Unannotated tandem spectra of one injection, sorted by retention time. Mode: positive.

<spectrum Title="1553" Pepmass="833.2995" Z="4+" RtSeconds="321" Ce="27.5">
<peaks>
<peak moz="283.2630" i="8.6"/>
<peak moz="295.5352" i="4.6"/>
<peak moz="307.2639" i="10.7"/>
<peak moz="309.2794" i="100.0"/>
<peak moz="310.2827" i="18.6"/>
<peak moz="327.2048" i="6.0"/>
<peak moz="508.7480" i="6.5"/>
<peak moz="657.3242" i="4.6"/>
<peak moz="2437.3264" i="5.9"/>
<peak moz="2802.9758" i="6.0"/>
</peaks>
</spectrum>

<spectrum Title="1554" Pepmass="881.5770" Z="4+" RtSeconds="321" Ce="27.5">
<peaks>
<peak moz="247.2109" i="5.5"/>
<peak moz="256.6518" i="6.7"/>
<peak moz="281.5109" i="6.7"/>
<peak moz="283.2640" i="14.1"/>
<peak moz="309.2791" i="100.0"/>
<peak moz="310.2832" i="17.2"/>
<peak moz="790.5504" i="9.7"/>
<peak moz="895.6965" i="9.4"/>
<peak moz="1302.6136" i="9.8"/>
<peak moz="3087.0303" i="10.8"/>
</peaks>
</spectrum>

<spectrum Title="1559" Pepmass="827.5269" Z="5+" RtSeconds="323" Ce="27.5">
<peaks>
<peak moz="283.2636" i="22.4"/>
<peak moz="309.2797" i="100.0"/>
<peak moz="310.2837" i="25.0"/>
<peak moz="421.0168" i="8.2"/>
<peak moz="699.5775" i="8.8"/>
<peak moz="1585.2981" i="13.2"/>
<peak moz="2785.9534" i="12.2"/>
<peak moz="3366.8445" i="13.5"/>
</peaks>
</spectrum>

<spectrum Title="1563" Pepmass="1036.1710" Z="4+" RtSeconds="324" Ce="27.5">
<peaks>
<peak moz="309.2794" i="100.0"/>
<peak moz="310.2832" i="18.4"/>
<peak moz="327.2021" i="9.2"/>
<peak moz="724.8206" i="8.0"/>
<peak moz="797.1696" i="8.7"/>
<peak moz="1274.1080" i="10.1"/>
<peak moz="1889.0449" i="9.9"/>
<peak moz="2394.4497" i="10.0"/>
<peak moz="3224.6855" i="11.9"/>
<peak moz="3478.0720" i="9.8"/>
</peaks>
</spectrum>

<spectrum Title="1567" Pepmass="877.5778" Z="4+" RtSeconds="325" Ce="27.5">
<peaks>
<peak moz="283.1745" i="4.4"/>
<peak moz="307.2641" i="7.0"/>
<peak moz="309.2793" i="100.0"/>
<peak moz="310.2839" i="22.6"/>
<peak moz="665.7864" i="5.4"/>
<peak moz="710.0209" i="4.9"/>
<peak moz="758.3687" i="4.6"/>
<peak moz="925.0447" i="5.2"/>
<peak moz="1211.8357" i="5.4"/>
<peak moz="2381.6777" i="5.9"/>
</peaks>
</spectrum>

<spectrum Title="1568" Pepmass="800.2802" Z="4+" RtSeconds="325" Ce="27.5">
<peaks>
<peak moz="307.2645" i="15.1"/>
<peak moz="309.2799" i="100.0"/>
<peak moz="310.2827" i="14.6"/>
<peak moz="360.2832" i="6.9"/>
<peak moz="994.4536" i="7.8"/>
<peak moz="1282.7524" i="6.6"/>
<peak moz="1722.2681" i="8.4"/>
<peak moz="2412.4277" i="8.7"/>
<peak moz="2586.1917" i="8.3"/>
<peak moz="2679.9109" i="8.5"/>
</peaks>
</spectrum>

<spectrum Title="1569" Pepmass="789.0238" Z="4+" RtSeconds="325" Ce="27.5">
<peaks>
<peak moz="231.5588" i="4.8"/>
<peak moz="244.1024" i="5.1"/>
<peak moz="307.2644" i="14.9"/>
<peak moz="309.2797" i="100.0"/>
<peak moz="310.2842" i="20.8"/>
<peak moz="383.1170" i="5.5"/>
<peak moz="717.5558" i="6.0"/>
</peaks>
</spectrum>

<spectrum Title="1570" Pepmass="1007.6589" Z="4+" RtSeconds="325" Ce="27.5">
<peaks>
<peak moz="309.2796" i="100.0"/>
<peak moz="1593.3687" i="25.9"/>
<peak moz="2105.1550" i="28.8"/>
<peak moz="2169.3811" i="30.9"/>
<peak moz="2226.7668" i="29.7"/>
<peak moz="2493.3230" i="30.6"/>
<peak moz="2696.3135" i="30.7"/>
<peak moz="3056.6833" i="39.6"/>
<peak moz="3078.9551" i="34.4"/>
<peak moz="3548.7471" i="32.4"/>
</peaks>
</spectrum>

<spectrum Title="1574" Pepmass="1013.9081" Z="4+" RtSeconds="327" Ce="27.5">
<peaks>
<peak moz="309.2794" i="100.0"/>
<peak moz="310.2832" i="14.5"/>
<peak moz="317.9399" i="4.4"/>
<peak moz="503.7295" i="4.7"/>
<peak moz="766.1914" i="4.7"/>
<peak moz="820.9655" i="4.9"/>
<peak moz="1387.1656" i="5.2"/>
<peak moz="1982.5955" i="5.8"/>
<peak moz="2692.9019" i="5.6"/>
</peaks>
</spectrum>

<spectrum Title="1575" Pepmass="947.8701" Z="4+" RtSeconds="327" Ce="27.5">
<peaks>
<peak moz="261.0960" i="3.6"/>
<peak moz="309.2794" i="100.0"/>
<peak moz="310.2817" i="20.9"/>
<peak moz="311.2923" i="5.7"/>
<peak moz="327.2031" i="5.6"/>
<peak moz="415.2554" i="4.6"/>
<peak moz="459.2844" i="5.6"/>
</peaks>
</spectrum>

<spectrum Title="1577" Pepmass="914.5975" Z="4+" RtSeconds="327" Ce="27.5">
<peaks>
<peak moz="283.2640" i="6.8"/>
<peak moz="307.2645" i="6.0"/>
<peak moz="309.2794" i="100.0"/>
<peak moz="310.2829" i="15.6"/>
<peak moz="327.2023" i="4.5"/>
<peak moz="439.7182" i="4.8"/>
<peak moz="843.0303" i="4.6"/>
<peak moz="1278.0607" i="5.0"/>
<peak moz="2471.3235" i="6.1"/>
</peaks>
</spectrum>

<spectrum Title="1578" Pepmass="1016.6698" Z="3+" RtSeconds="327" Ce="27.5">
<peaks>
<peak moz="273.8518" i="12.5"/>
<peak moz="280.5647" i="12.3"/>
<peak moz="301.8440" i="12.1"/>
<peak moz="309.2797" i="100.0"/>
<peak moz="310.2805" i="22.3"/>
<peak moz="674.6520" i="16.2"/>
<peak moz="923.0955" i="16.3"/>
<peak moz="1830.9042" i="23.2"/>
<peak moz="2624.8291" i="20.9"/>
<peak moz="2775.0317" i="21.5"/>
</peaks>
</spectrum>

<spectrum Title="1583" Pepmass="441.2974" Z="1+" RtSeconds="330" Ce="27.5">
<peaks>
<peak moz="91.9489" i="42.4"/>
<peak moz="91.9551" i="20.2"/>
<peak moz="122.9255" i="10.6"/>
<peak moz="216.8263" i="11.7"/>
<peak moz="315.1602" i="14.2"/>
<peak moz="376.0814" i="13.1"/>
<peak moz="437.0209" i="12.6"/>
<peak moz="441.2975" i="100.0"/>
</peaks>
</spectrum>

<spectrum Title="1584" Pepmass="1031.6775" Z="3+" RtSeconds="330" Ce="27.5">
<peaks>
<peak moz="220.8384" i="10.3"/>
<peak moz="289.2523" i="10.3"/>
<peak moz="307.2625" i="16.1"/>
<peak moz="309.2790" i="100.0"/>
<peak moz="310.2831" i="16.6"/>
<peak moz="438.0237" i="11.2"/>
<peak moz="670.9487" i="12.6"/>
<peak moz="743.7098" i="15.0"/>
<peak moz="1166.9821" i="15.5"/>
<peak moz="1175.4299" i="17.3"/>
</peaks>
</spectrum>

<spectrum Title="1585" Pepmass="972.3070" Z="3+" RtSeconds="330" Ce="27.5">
<peaks>
<peak moz="307.2649" i="20.7"/>
<peak moz="309.2796" i="100.0"/>
<peak moz="310.2826" i="24.2"/>
<peak moz="587.3143" i="18.0"/>
<peak moz="680.5642" i="16.0"/>
<peak moz="834.8002" i="14.7"/>
<peak moz="835.2776" i="14.1"/>
<peak moz="1474.2113" i="16.4"/>
<peak moz="2132.0767" i="15.9"/>
<peak moz="2404.5442" i="20.3"/>
</peaks>
</spectrum>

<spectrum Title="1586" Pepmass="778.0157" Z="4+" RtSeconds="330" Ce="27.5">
<peaks>
<peak moz="216.9314" i="9.0"/>
<peak moz="216.9556" i="7.9"/>
<peak moz="307.2643" i="24.0"/>
<peak moz="309.2792" i="100.0"/>
<peak moz="310.2816" i="15.7"/>
<peak moz="377.4498" i="12.1"/>
<peak moz="444.8042" i="11.3"/>
<peak moz="866.4620" i="13.1"/>
<peak moz="2063.4487" i="16.3"/>
</peaks>
</spectrum>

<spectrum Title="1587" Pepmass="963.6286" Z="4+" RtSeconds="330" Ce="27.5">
<peaks>
<peak moz="283.2641" i="39.1"/>
<peak moz="309.2796" i="100.0"/>
<peak moz="310.2831" i="14.0"/>
<peak moz="371.2309" i="9.9"/>
<peak moz="579.4016" i="11.6"/>
<peak moz="623.5087" i="12.2"/>
</peaks>
</spectrum>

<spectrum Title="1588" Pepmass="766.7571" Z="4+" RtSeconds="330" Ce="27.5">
<peaks>
<peak moz="210.4151" i="12.5"/>
<peak moz="265.4480" i="15.8"/>
<peak moz="268.5783" i="14.5"/>
<peak moz="309.2787" i="100.0"/>
<peak moz="1191.5994" i="22.0"/>
<peak moz="2635.5623" i="27.9"/>
</peaks>
</spectrum>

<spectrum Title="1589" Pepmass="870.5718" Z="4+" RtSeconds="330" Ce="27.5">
<peaks>
<peak moz="259.0674" i="8.0"/>
<peak moz="283.2639" i="11.9"/>
<peak moz="309.2795" i="100.0"/>
<peak moz="310.2856" i="20.3"/>
<peak moz="365.6056" i="8.8"/>
<peak moz="680.8675" i="9.4"/>
<peak moz="966.0596" i="9.8"/>
<peak moz="1195.3196" i="9.9"/>
<peak moz="1232.3324" i="10.1"/>
<peak moz="2690.9736" i="14.4"/>
</peaks>
</spectrum>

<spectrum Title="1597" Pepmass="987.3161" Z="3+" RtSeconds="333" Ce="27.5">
<peaks>
<peak moz="307.2638" i="17.5"/>
<peak moz="309.2798" i="100.0"/>
<peak moz="310.2828" i="19.5"/>
<peak moz="340.0437" i="9.5"/>
<peak moz="457.6273" i="8.6"/>
<peak moz="680.9196" i="9.8"/>
<peak moz="835.3954" i="11.0"/>
<peak moz="1020.9724" i="12.1"/>
<peak moz="1745.7657" i="11.0"/>
<peak moz="2498.6206" i="11.3"/>
</peaks>
</spectrum>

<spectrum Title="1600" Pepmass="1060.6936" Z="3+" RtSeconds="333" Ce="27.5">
<peaks>
<peak moz="307.2666" i="23.4"/>
<peak moz="309.2797" i="100.0"/>
<peak moz="414.3489" i="17.7"/>
<peak moz="422.6328" i="16.6"/>
<peak moz="542.7654" i="17.8"/>
<peak moz="672.6934" i="18.7"/>
<peak moz="679.3851" i="18.6"/>
<peak moz="914.0842" i="17.4"/>
<peak moz="2493.8621" i="26.1"/>
<peak moz="2631.3325" i="29.1"/>
</peaks>
</spectrum>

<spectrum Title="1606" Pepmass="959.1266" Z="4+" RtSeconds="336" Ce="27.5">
<peaks>
<peak moz="283.1768" i="7.6"/>
<peak moz="307.2660" i="3.2"/>
<peak moz="309.2796" i="100.0"/>
<peak moz="310.2837" i="21.4"/>
<peak moz="327.2016" i="4.1"/>
<peak moz="371.2296" i="5.5"/>
<peak moz="415.2553" i="4.9"/>
<peak moz="1325.5514" i="3.4"/>
<peak moz="1338.8546" i="3.5"/>
<peak moz="1733.8530" i="3.1"/>
</peaks>
</spectrum>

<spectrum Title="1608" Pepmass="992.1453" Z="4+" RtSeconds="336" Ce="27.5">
<peaks>
<peak moz="283.1759" i="5.5"/>
<peak moz="287.4065" i="4.9"/>
<peak moz="307.7218" i="3.8"/>
<peak moz="309.2793" i="100.0"/>
<peak moz="310.2838" i="24.7"/>
<peak moz="353.3046" i="6.4"/>
<peak moz="371.2316" i="5.5"/>
<peak moz="415.2538" i="4.8"/>
<peak moz="542.0787" i="4.5"/>
<peak moz="543.1491" i="4.6"/>
</peaks>
</spectrum>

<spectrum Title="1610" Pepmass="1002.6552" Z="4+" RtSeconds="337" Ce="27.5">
<peaks>
<peak moz="307.2634" i="7.9"/>
<peak moz="309.2794" i="100.0"/>
<peak moz="310.2818" i="18.0"/>
<peak moz="327.2043" i="5.9"/>
<peak moz="968.4700" i="4.9"/>
<peak moz="1467.5950" i="6.1"/>
<peak moz="1526.3003" i="4.8"/>
<peak moz="1987.3864" i="5.4"/>
<peak moz="2172.5139" i="5.1"/>
<peak moz="3711.6262" i="6.5"/>
</peaks>
</spectrum>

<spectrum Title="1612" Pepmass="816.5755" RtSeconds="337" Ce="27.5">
<peaks>
<peak moz="86.0966" i="3.3"/>
<peak moz="89.0601" i="14.4"/>
<peak moz="91.9515" i="13.9"/>
<peak moz="133.0864" i="8.5"/>
<peak moz="184.0739" i="100.0"/>
<peak moz="283.2608" i="3.7"/>
<peak moz="309.2795" i="9.9"/>
<peak moz="310.2810" i="3.4"/>
<peak moz="428.1286" i="3.2"/>
<peak moz="743.6561" i="4.1"/>
</peaks>
</spectrum>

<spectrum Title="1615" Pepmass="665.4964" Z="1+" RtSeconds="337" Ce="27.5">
<peaks>
<peak moz="65.6399" i="6.9"/>
<peak moz="73.7960" i="8.1"/>
<peak moz="91.9523" i="59.0"/>
<peak moz="138.5818" i="7.4"/>
<peak moz="141.7630" i="7.7"/>
<peak moz="146.4769" i="8.6"/>
<peak moz="159.5881" i="8.0"/>
<peak moz="173.2619" i="7.5"/>
<peak moz="409.2558" i="13.6"/>
<peak moz="665.4993" i="100.0"/>
</peaks>
</spectrum>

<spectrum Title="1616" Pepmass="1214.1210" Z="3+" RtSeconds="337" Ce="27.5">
<peaks>
<peak moz="309.2801" i="100.0"/>
<peak moz="310.2822" i="21.5"/>
<peak moz="366.6524" i="20.2"/>
<peak moz="573.0228" i="27.4"/>
<peak moz="1019.6663" i="26.6"/>
<peak moz="1165.2031" i="26.4"/>
<peak moz="2251.0354" i="26.8"/>
<peak moz="3437.1611" i="34.8"/>
</peaks>
</spectrum>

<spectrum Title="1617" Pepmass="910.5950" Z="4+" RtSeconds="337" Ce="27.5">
<peaks>
<peak moz="283.1754" i="6.5"/>
<peak moz="309.2797" i="100.0"/>
<peak moz="310.2828" i="21.2"/>
<peak moz="334.6868" i="8.2"/>
<peak moz="795.0590" i="8.0"/>
<peak moz="829.5104" i="6.8"/>
<peak moz="973.5634" i="8.7"/>
<peak moz="1390.9352" i="9.3"/>
<peak moz="1748.8378" i="9.6"/>
<peak moz="1956.5848" i="9.4"/>
</peaks>
</spectrum>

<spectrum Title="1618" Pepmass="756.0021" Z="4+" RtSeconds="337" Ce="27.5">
<peaks>
<peak moz="226.5252" i="8.7"/>
<peak moz="309.2800" i="100.0"/>
<peak moz="310.2835" i="17.6"/>
<peak moz="385.3824" i="10.6"/>
<peak moz="430.1221" i="10.0"/>
<peak moz="625.5010" i="15.7"/>
</peaks>
</spectrum>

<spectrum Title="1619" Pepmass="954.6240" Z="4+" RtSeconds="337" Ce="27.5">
<peaks>
<peak moz="271.6682" i="10.5"/>
<peak moz="289.8970" i="9.9"/>
<peak moz="302.6700" i="11.0"/>
<peak moz="309.2793" i="100.0"/>
<peak moz="310.2832" i="18.5"/>
<peak moz="347.2906" i="10.2"/>
<peak moz="382.2051" i="12.9"/>
<peak moz="407.9689" i="13.6"/>
<peak moz="460.2696" i="10.5"/>
<peak moz="694.9120" i="16.2"/>
</peaks>
</spectrum>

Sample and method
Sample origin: Mus musculus
MS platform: Thermo Q Exactive Orbitrap
Study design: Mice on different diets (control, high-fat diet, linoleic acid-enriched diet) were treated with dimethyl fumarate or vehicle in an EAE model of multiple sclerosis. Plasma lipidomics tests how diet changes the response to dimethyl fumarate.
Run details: medium: high-fat diet; treatment: vehicle; material: blood plasma; diet: HFD; sample source: Plasma
Project: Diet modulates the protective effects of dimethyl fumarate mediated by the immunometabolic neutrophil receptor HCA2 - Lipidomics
